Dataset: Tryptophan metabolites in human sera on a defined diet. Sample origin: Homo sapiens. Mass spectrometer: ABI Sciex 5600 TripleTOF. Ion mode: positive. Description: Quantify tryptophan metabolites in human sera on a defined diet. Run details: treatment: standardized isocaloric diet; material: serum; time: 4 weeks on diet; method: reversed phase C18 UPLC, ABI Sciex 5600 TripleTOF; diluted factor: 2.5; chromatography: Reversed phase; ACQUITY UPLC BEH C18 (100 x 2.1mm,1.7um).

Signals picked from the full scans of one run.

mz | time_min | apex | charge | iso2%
137.107 | 11.81 | 1.3e2 | - | -
195.090 | 11.85 | 3.1e2 | - | -
381.225 | 11.85 | 2.7e2 | - | -
459.313 | 11.85 | 2.1e2 | - | -
411.824 | 11.85 | 1.2e2 | - | -
97.071 | 11.85 | 7.2e1 | - | -
333.202 | 11.88 | 4.7e2 | - | -
253.208 | 11.88 | 4.2e2 | - | -
139.125 | 11.88 | 4.0e2 | - | -
224.090 | 11.88 | 3.0e2 | - | -
295.184 | 11.88 | 1.6e2 | - | -
270.311 | 11.88 | 1.4e2 | - | -
477.341 | 11.92 | 2.6e2 | - | -
455.321 | 11.92 | 2.4e2 | - | -
455.357 | 11.92 | 2.4e2 | - | -
466.349 | 11.92 | 2.1e2 | - | -
423.246 | 11.96 | 7.3e2 | - | -
242.238 | 11.96 | 6.9e2 | - | -
424.248 | 11.96 | 6.6e2 | - | -
382.267 | 11.96 | 6.5e2 | - | -
422.321 | 11.96 | 4.1e2 | - | -
140.080 | 11.96 | 4.0e2 | - | -
477.369 | 11.96 | 3.4e2 | - | -
241.130 | 11.96 | 3.1e2 | - | -
240.219 | 11.96 | 3.1e2 | - | -
368.284 | 11.96 | 3.0e2 | - | -
195.156 | 11.96 | 2.2e2 | - | -
81.075 | 11.96 | 2.0e2 | - | -
328.285 | 11.96 | 1.8e2 | - | -
395.249 | 11.96 | 1.8e2 | - | -
358.248 | 11.96 | 1.3e2 | - | -
149.145 | 11.96 | 1.1e2 | - | -
262.206 | 12.00 | 4.5e2 | - | -
499.358 | 12.00 | 2.8e2 | - | -
367.218 | 12.00 | 1.2e2 | - | -
183.118 | 12.00 | 7.2e1 | - | -
340.295 | 12.04 | 2.5e2 | - | -
341.281 | 12.04 | 2.2e2 | - | -
381.234 | 12.04 | 1.8e2 | - | -
277.168 | 12.04 | 1.7e2 | - | -
327.115 | 12.04 | 1.3e2 | - | -
354.294 | 12.08 | 6.5e2 | - | -
297.199 | 12.08 | 6.1e2 | - | -
475.254 | 12.08 | 4.4e2 | 2 | -
225.171 | 12.08 | 4.2e2 | - | -
383.336 | 12.08 | 3.8e2 | - | -
308.252 | 12.08 | 2.4e2 | - | -
369.318 | 12.08 | 2.1e2 | - | -
496.395 | 12.08 | 2.0e2 | - | -
247.157 | 12.08 | 2.0e2 | - | -
384.339 | 12.08 | 1.7e2 | - | -
129.079 | 12.08 | 8.2e1 | - | -
167.122 | 12.11 | 2.8e2 | - | -
121.111 | 12.11 | 2.7e2 | - | -
266.201 | 12.11 | 2.5e2 | - | -
299.173 | 12.11 | 1.5e2 | - | -
239.188 | 12.15 | 7.3e2 | - | -
261.173 | 12.15 | 5.5e2 | - | -
323.218 | 12.15 | 5.3e2 | - | -
355.301 | 12.15 | 4.9e2 | - | -
394.340 | 12.15 | 3.0e2 | 1 | -
61.043 | 12.15 | 2.7e2 | - | -
312.286 | 12.15 | 2.7e2 | - | -
355.150 | 12.15 | 1.5e2 | - | -
149.108 | 12.15 | 1.3e2 | - | -
339.306 | 12.15 | 1.3e2 | - | -
321.204 | 12.15 | 1.3e2 | - | -
118.132 | 12.15 | 1.2e2 | - | -
439.281 | 12.15 | 1.1e2 | - | -
237.209 | 12.15 | 1.1e2 | - | -
227.188 | 12.23 | 7.7e2 | - | -
281.203 | 12.23 | 4.6e2 | - | -
251.191 | 12.23 | 4.2e2 | - | -
191.125 | 12.23 | 3.8e2 | - | -
249.173 | 12.23 | 3.0e2 | - | -
255.185 | 12.23 | 2.9e2 | - | -
114.100 | 12.23 | 2.9e2 | - | -
281.252 | 12.23 | 2.8e2 | - | -
223.119 | 12.23 | 1.8e2 | - | -
233.176 | 12.23 | 1.5e2 | - | -
242.309 | 12.23 | 1.5e2 | - | -
187.079 | 12.23 | 1.4e2 | - | -
99.976 | 12.23 | 1.2e2 | - | -
97.961 | 12.23 | 1.1e2 | - | -
123.091 | 12.23 | 1.0e2 | - | -
374.271 | 12.27 | 1.7e2 | - | -
366.266 | 12.27 | 1.5e2 | - | -
257.098 | 12.31 | 7.4e2 | - | -
447.345 | 12.31 | 7.3e2 | 1 | -
418.302 | 12.31 | 4.6e2 | - | -
442.388 | 12.31 | 2.8e2 | - | -
275.192 | 12.31 | 1.7e2 | - | -
397.229 | 12.31 | 1.6e2 | - | -
382.332 | 12.31 | 1.5e2 | - | -
437.841 | 12.31 | 1.4e2 | - | -
377.271 | 12.31 | 1.1e2 | - | -
70.996 | 12.31 | 8.7e1 | - | -
199.114 | 12.34 | 1.2e2 | - | -
241.130 | 12.34 | 1.1e2 | - | -
397.264 | 12.38 | 7.7e2 | 1 | -
491.377 | 12.38 | 5.2e2 | 1 | -
357.266 | 12.38 | 4.3e2 | - | -
440.319 | 12.38 | 4.1e2 | - | -
213.169 | 12.38 | 3.9e2 | - | -
217.127 | 12.38 | 3.9e2 | - | -
108.089 | 12.38 | 3.5e2 | - | -
325.199 | 12.38 | 3.4e2 | - | -
365.236 | 12.38 | 3.2e2 | - | -
398.357 | 12.38 | 2.8e2 | - | -
335.220 | 12.38 | 2.3e2 | - | -
69.049 | 12.38 | 2.1e2 | - | -
364.254 | 12.38 | 2.0e2 | - | -
222.170 | 12.38 | 2.0e2 | - | -
179.123 | 12.38 | 1.7e2 | - | -
336.167 | 12.38 | 1.6e2 | - | -
215.148 | 12.38 | 1.6e2 | - | -
135.129 | 12.38 | 1.4e2 | - | -
235.155 | 12.38 | 1.3e2 | - | -
311.180 | 12.38 | 1.3e2 | - | -
151.125 | 12.38 | 1.0e2 | - | -
237.172 | 12.46 | 6.9e2 | - | -
253.168 | 12.46 | 6.4e2 | - | -
282.235 | 12.46 | 6.0e2 | - | -
251.152 | 12.46 | 5.9e2 | - | -
80.055 | 12.46 | 4.6e2 | - | -
282.308 | 12.46 | 3.0e2 | - | -
305.189 | 12.46 | 2.6e2 | - | -
277.171 | 12.46 | 2.6e2 | - | -
408.355 | 12.46 | 1.9e2 | - | -
198.169 | 12.46 | 1.7e2 | - | -
315.214 | 12.46 | 1.6e2 | - | -
170.133 | 12.46 | 1.6e2 | - | -
270.310 | 12.46 | 1.0e2 | - | -
225.208 | 12.54 | 5.7e2 | - | -
439.403 | 12.54 | 4.3e2 | 1 | -
207.195 | 12.54 | 4.1e2 | - | -
498.346 | 12.54 | 2.8e2 | - | -
373.231 | 12.54 | 2.8e2 | - | -
189.182 | 12.54 | 2.5e2 | - | -
395.247 | 12.54 | 1.8e2 | - | -
183.156 | 12.54 | 1.7e2 | - | -
123.127 | 12.54 | 1.6e2 | - | -
165.144 | 12.54 | 1.2e2 | - | -
169.138 | 12.54 | 1.2e2 | - | -
347.220 | 12.57 | 7.5e2 | - | -
281.203 | 12.57 | 5.7e2 | - | -
464.338 | 12.57 | 5.2e2 | - | -
382.267 | 12.57 | 3.5e2 | - | -
395.214 | 12.57 | 3.0e2 | - | -
277.210 | 12.57 | 2.9e2 | - | -
267.224 | 12.57 | 2.8e2 | - | -
309.204 | 12.57 | 2.7e2 | - | -
369.232 | 12.57 | 2.6e2 | - | -
372.225 | 12.57 | 2.0e2 | - | -
351.256 | 12.57 | 1.6e2 | - | -
368.222 | 12.57 | 1.3e2 | - | -
323.185 | 12.57 | 1.2e2 | - | -
266.239 | 12.61 | 7.1e2 | - | -
276.224 | 12.61 | 5.9e2 | - | -
200.185 | 12.61 | 4.8e2 | - | -
294.274 | 12.61 | 4.5e2 | - | -
193.141 | 12.61 | 3.0e2 | - | -
349.234 | 12.61 | 2.6e2 | - | -
251.263 | 12.61 | 1.5e2 | - | -
332.259 | 12.61 | 1.4e2 | - | -
381.269 | 12.65 | 3.7e2 | - | -
315.251 | 12.65 | 2.1e2 | - | -
341.193 | 12.65 | 9.6e1 | - | -
289.209 | 12.69 | 7.1e2 | - | -
353.023 | 12.69 | 6.0e2 | - | -
251.027 | 12.69 | 4.8e2 | - | -
383.340 | 12.69 | 4.5e2 | - | -
225.171 | 12.69 | 3.1e2 | - | -
386.370 | 12.69 | 3.1e2 | - | -
333.206 | 12.69 | 2.7e2 | - | -
393.264 | 12.69 | 2.3e2 | - | -
269.278 | 12.69 | 2.3e2 | - | -
425.345 | 12.69 | 2.2e2 | - | -
409.267 | 12.69 | 2.0e2 | - | -
209.174 | 12.69 | 1.9e2 | - | -
231.200 | 12.69 | 1.6e2 | - | -
267.148 | 12.69 | 9.1e1 | - | -
487.350 | 12.73 | 7.0e2 | - | -
389.297 | 12.73 | 4.5e2 | - | -
271.223 | 12.73 | 3.6e2 | - | -
436.333 | 12.73 | 2.9e2 | - | -
466.349 | 12.73 | 1.4e2 | - | -
324.325 | 12.73 | 1.3e2 | - | -
371.860 | 12.73 | 9.7e1 | - | -
350.272 | 12.77 | 3.6e2 | - | -
342.819 | 12.77 | 2.8e2 | - | -
273.198 | 12.77 | 1.6e2 | - | -
423.290 | 12.77 | 1.6e2 | - | -
185.134 | 12.77 | 1.4e2 | - | -
123.108 | 12.77 | 1.3e2 | - | -
470.347 | 12.80 | 1.7e2 | - | -
181.103 | 12.84 | 2.2e2 | - | -
265.209 | 12.84 | 1.8e2 | - | -
74.065 | 12.84 | 1.0e2 | - | -
439.377 | 12.88 | 6.7e2 | - | -
456.406 | 12.88 | 5.9e2 | - | -
280.293 | 12.88 | 5.1e2 | - | -
279.262 | 12.88 | 4.6e2 | - | -
333.241 | 12.88 | 3.4e2 | - | -
371.361 | 12.88 | 3.2e2 | - | -
374.273 | 12.88 | 2.6e2 | - | -
188.147 | 12.88 | 2.1e2 | - | -
293.205 | 12.88 | 2.0e2 | - | -
320.255 | 12.88 | 1.7e2 | - | -
241.136 | 12.88 | 9.0e1 | - | -
212.187 | 12.92 | 4.3e2 | - | -
197.173 | 12.92 | 4.2e2 | - | -
412.826 | 12.92 | 4.1e2 | - | -
236.190 | 12.92 | 3.9e2 | - | -
396.287 | 12.92 | 3.2e2 | - | -
355.331 | 12.92 | 2.2e2 | - | -
440.320 | 12.92 | 2.2e2 | - | -
352.258 | 12.92 | 2.0e2 | - | -
179.160 | 12.92 | 1.8e2 | - | -
300.180 | 12.92 | 1.8e2 | - | -
149.146 | 12.92 | 1.6e2 | - | -
253.207 | 12.92 | 1.6e2 | - | -
311.183 | 12.92 | 1.3e2 | - | -
209.136 | 12.92 | 8.9e1 | - | -
313.180 | 12.96 | 2.5e2 | - | -
239.115 | 12.96 | 1.5e2 | - | -
357.844 | 13.00 | 7.1e2 | - | -
397.379 | 13.00 | 6.0e2 | - | -
200.184 | 13.00 | 5.4e2 | - | -
433.306 | 13.00 | 3.6e2 | - | -
183.156 | 13.00 | 2.9e2 | - | -
422.818 | 13.00 | 1.6e2 | - | -
367.375 | 13.00 | 1.4e2 | - | -
295.185 | 13.00 | 1.2e2 | - | -
213.134 | 13.00 | 1.1e2 | - | -
384.871 | 13.00 | 9.9e1 | - | -
242.310 | 13.00 | 9.3e1 | - | -
239.225 | 13.03 | 6.8e2 | - | -
221.213 | 13.03 | 6.2e2 | - | -
295.223 | 13.03 | 5.9e2 | - | -
209.211 | 13.03 | 5.2e2 | - | -
177.144 | 13.03 | 5.0e2 | - | -
465.301 | 13.03 | 4.3e2 | - | -
203.200 | 13.03 | 3.9e2 | - | -
377.267 | 13.03 | 2.2e2 | - | -
136.124 | 13.03 | 1.9e2 | - | -
398.808 | 13.07 | 4.4e2 | - | -
343.324 | 13.07 | 3.4e2 | 2 | -
271.216 | 13.07 | 1.5e2 | - | -
337.235 | 13.07 | 1.3e2 | - | -
291.189 | 13.11 | 5.2e2 | - | -
335.259 | 13.11 | 3.4e2 | - | -
301.177 | 13.11 | 1.7e2 | - | -
307.255 | 13.11 | 1.4e2 | - | -
491.359 | 13.15 | 6.1e2 | - | -
352.286 | 13.15 | 4.2e2 | - | -
153.141 | 13.15 | 3.2e2 | - | -
449.411 | 13.15 | 2.9e2 | - | -
227.223 | 13.15 | 2.8e2 | - | -
439.355 | 13.15 | 2.7e2 | - | -
365.274 | 13.15 | 2.0e2 | - | -
369.281 | 13.15 | 1.9e2 | - | -
377.308 | 13.15 | 1.7e2 | - | -
439.318 | 13.19 | 6.1e2 | - | -
414.403 | 13.19 | 5.2e2 | - | -
392.303 | 13.19 | 3.5e2 | - | -
363.338 | 13.19 | 3.4e2 | - | -
444.850 | 13.19 | 3.4e2 | - | -
422.831 | 13.19 | 3.3e2 | - | -
493.369 | 13.19 | 3.3e2 | - | -
237.172 | 13.19 | 3.1e2 | - | -
411.819 | 13.19 | 2.8e2 | - | -
466.866 | 13.19 | 2.6e2 | - | -
265.207 | 13.19 | 2.5e2 | - | -
400.819 | 13.19 | 2.3e2 | - | -
397.878 | 13.19 | 2.3e2 | - | -
111.125 | 13.19 | 2.2e2 | - | -
279.125 | 13.19 | 2.2e2 | - | -
455.362 | 13.19 | 2.2e2 | - | -
411.373 | 13.19 | 2.1e2 | - | -
436.332 | 13.19 | 2.0e2 | 2 | -
409.803 | 13.19 | 2.0e2 | - | -
351.254 | 13.19 | 1.9e2 | - | -
395.283 | 13.19 | 1.8e2 | - | -
293.204 | 13.19 | 1.6e2 | - | -
378.368 | 13.19 | 1.4e2 | - | -
237.209 | 13.19 | 1.3e2 | - | -
339.253 | 13.23 | 6.8e2 | - | -
219.196 | 13.23 | 4.6e2 | - | -
359.265 | 13.23 | 4.4e2 | - | -
329.268 | 13.23 | 4.0e2 | - | -
305.192 | 13.23 | 3.6e2 | - | -
261.175 | 13.23 | 3.5e2 | - | -
393.341 | 13.23 | 3.3e2 | - | -
395.252 | 13.23 | 3.0e2 | - | -
337.204 | 13.23 | 2.9e2 | - | -
341.276 | 13.23 | 2.8e2 | - | -
255.225 | 13.23 | 2.6e2 | - | -
309.239 | 13.23 | 2.6e2 | - | -
267.224 | 13.23 | 2.3e2 | - | -
479.388 | 13.23 | 2.1e2 | - | -
352.357 | 13.23 | 2.1e2 | - | -
277.208 | 13.23 | 2.1e2 | - | -
370.295 | 13.23 | 2.0e2 | - | -
404.836 | 13.23 | 1.5e2 | - | -
405.380 | 13.23 | 1.1e2 | - | -
253.241 | 13.23 | 1.1e2 | - | -
319.228 | 13.26 | 7.4e2 | - | -
422.343 | 13.26 | 4.1e2 | - | -
430.427 | 13.26 | 3.9e2 | - | -
351.217 | 13.26 | 3.1e2 | - | -
293.243 | 13.26 | 2.6e2 | - | -
300.177 | 13.26 | 2.3e2 | - | -
355.298 | 13.26 | 2.1e2 | - | -
315.211 | 13.26 | 1.7e2 | - | -
294.241 | 13.26 | 1.6e2 | - | -
404.327 | 13.26 | 1.6e2 | - | -
310.270 | 13.30 | 5.4e2 | - | -
332.244 | 13.30 | 4.2e2 | - | -
281.278 | 13.30 | 2.9e2 | - | -
149.073 | 13.30 | 2.4e2 | - | -
241.205 | 13.30 | 1.9e2 | - | -
125.106 | 13.34 | 4.8e2 | - | -
261.248 | 13.34 | 4.1e2 | - | -
356.334 | 13.34 | 2.1e2 | - | -
142.135 | 13.34 | 2.1e2 | - | -
384.873 | 13.34 | 1.2e2 | - | -
107.094 | 13.34 | 9.6e1 | - | -
470.424 | 13.38 | 6.6e2 | - | -
477.342 | 13.38 | 5.3e2 | - | -
408.357 | 13.38 | 4.1e2 | - | -
481.359 | 13.38 | 3.6e2 | - | -
307.223 | 13.38 | 3.3e2 | - | -
385.387 | 13.38 | 2.4e2 | - | -
323.257 | 13.38 | 2.0e2 | - | -
473.875 | 13.42 | 7.8e2 | 2 | -
495.890 | 13.42 | 6.6e2 | - | -
188.146 | 13.42 | 6.4e2 | - | -
483.352 | 13.42 | 5.0e2 | - | -
478.386 | 13.42 | 4.7e2 | 1 | -
230.199 | 13.42 | 4.2e2 | - | -
334.349 | 13.42 | 4.1e2 | - | -
419.363 | 13.42 | 3.8e2 | - | -
445.381 | 13.42 | 3.8e2 | - | -
170.134 | 13.42 | 3.3e2 | - | -
437.308 | 13.42 | 3.1e2 | - | -
376.278 | 13.42 | 2.8e2 | - | -
368.230 | 13.42 | 2.3e2 | - | -
440.864 | 13.42 | 2.3e2 | - | -
135.093 | 13.42 | 1.7e2 | - | -
341.281 | 13.42 | 1.6e2 | - | -
361.278 | 13.42 | 1.6e2 | - | -
149.146 | 13.42 | 1.5e2 | - | -
447.399 | 13.46 | 6.6e2 | 1 | -
407.827 | 13.46 | 6.6e2 | - | -
194.135 | 13.46 | 4.5e2 | - | -
281.204 | 13.46 | 3.5e2 | - | -
186.167 | 13.46 | 3.3e2 | - | -
465.865 | 13.46 | 3.1e2 | - | -
109.110 | 13.46 | 3.0e2 | - | -
396.281 | 13.46 | 2.5e2 | - | -
313.178 | 13.46 | 2.1e2 | - | -
235.231 | 13.46 | 2.1e2 | - | -
409.307 | 13.46 | 1.9e2 | - | -
345.244 | 13.46 | 1.6e2 | - | -
378.368 | 13.46 | 1.5e2 | - | -
351.290 | 13.46 | 1.5e2 | - | -
403.826 | 13.46 | 1.3e2 | - | -
220.203 | 13.46 | 1.1e2 | - | -
334.272 | 13.49 | 6.9e2 | - | -
382.312 | 13.49 | 5.4e2 | - | -
312.287 | 13.49 | 4.9e2 | - | -
473.363 | 13.49 | 3.1e2 | - | -
431.389 | 13.49 | 3.0e2 | - | -
366.341 | 13.49 | 2.8e2 | - | -
414.284 | 13.49 | 2.6e2 | - | -
455.428 | 13.49 | 2.2e2 | - | -
199.190 | 13.49 | 1.9e2 | - | -
113.142 | 13.49 | 1.6e2 | - | -
242.238 | 13.49 | 1.5e2 | - | -
377.296 | 13.53 | 6.3e2 | 2 | -
367.251 | 13.53 | 5.8e2 | - | -
211.133 | 13.53 | 5.6e2 | - | -
251.192 | 13.53 | 5.0e2 | - | -
373.317 | 13.53 | 4.9e2 | - | -
430.350 | 13.53 | 4.7e2 | - | -
385.809 | 13.53 | 3.7e2 | - | -
159.153 | 13.53 | 3.1e2 | - | -
130.061 | 13.53 | 1.3e2 | - | -
84.003 | 13.53 | 1.1e2 | - | -
350.344 | 13.57 | 5.4e2 | - | -
266.669 | 13.57 | 4.1e2 | - | -
416.286 | 13.57 | 4.0e2 | - | -
424.410 | 13.57 | 3.2e2 | - | -
467.428 | 13.57 | 2.6e2 | - | -
433.316 | 13.57 | 2.4e2 | - | -
335.257 | 13.57 | 2.1e2 | - | -
311.254 | 13.57 | 1.9e2 | - | -
327.258 | 13.57 | 1.9e2 | - | -
497.332 | 13.57 | 1.7e2 | - | -
